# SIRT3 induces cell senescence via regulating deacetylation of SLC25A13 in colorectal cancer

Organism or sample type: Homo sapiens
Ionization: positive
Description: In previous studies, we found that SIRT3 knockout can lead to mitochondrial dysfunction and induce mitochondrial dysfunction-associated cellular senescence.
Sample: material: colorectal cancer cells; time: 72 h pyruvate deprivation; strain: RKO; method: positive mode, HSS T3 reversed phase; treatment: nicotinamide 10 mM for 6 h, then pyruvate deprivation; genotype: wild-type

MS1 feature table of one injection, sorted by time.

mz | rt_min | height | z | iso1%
314.0897 | 7.99 | 1.7e6 | - | -
179.1278 | 7.99 | 1.7e6 | - | -
252.1080 | 7.99 | 1.7e6 | - | -
207.6384 | 7.99 | 1.6e6 | - | -
182.0805 | 7.99 | 1.6e6 | - | -
330.0583 | 7.99 | 1.6e6 | - | -
371.1903 | 7.99 | 1.6e6 | - | -
364.1153 | 7.99 | 1.5e6 | - | -
389.1647 | 7.99 | 1.4e6 | - | -
448.1096 | 7.99 | 1.4e6 | - | -
745.1985 | 7.99 | 1.4e6 | - | -
327.1650 | 7.99 | 1.4e6 | - | -
364.0634 | 7.99 | 1.3e6 | - | -
378.0792 | 7.99 | 1.3e6 | - | -
499.1139 | 7.99 | 1.2e6 | - | -
413.0858 | 7.99 | 1.2e6 | - | -
479.1783 | 7.99 | 1.2e6 | - | -
325.4214 | 7.99 | 1.1e6 | - | -
373.2062 | 7.99 | 1.1e6 | - | -
199.1306 | 7.99 | 1.1e6 | - | -
397.2541 | 7.99 | 1.1e6 | - | -
133.0491 | 7.99 | 1.0e6 | - | -
364.0966 | 7.99 | 8.1e5 | - | -
150.0544 | 7.99 | 7.9e5 | - | -
193.1308 | 7.99 | 7.9e5 | - | -
128.0451 | 7.99 | 7.7e5 | - | -
150.0577 | 7.99 | 6.4e5 | - | -
407.6132 | 7.99 | 6.3e5 | - | -
166.0717 | 8.01 | 5.2e6 | - | -
282.1185 | 8.01 | 5.2e6 | - | -
472.2382 | 8.01 | 5.0e6 | 1 | 20
164.0925 | 8.01 | 4.7e6 | - | -
304.1489 | 8.01 | 3.3e6 | - | -
217.1538 | 8.01 | 3.1e6 | - | -
285.0821 | 8.01 | 2.7e6 | - | -
262.1637 | 8.01 | 2.2e6 | - | -
476.1870 | 8.01 | 1.7e6 | - | -
86.0967 | 8.01 | 1.7e6 | - | -
256.0789 | 8.01 | 1.7e6 | - | -
330.1641 | 8.01 | 1.6e6 | - | -
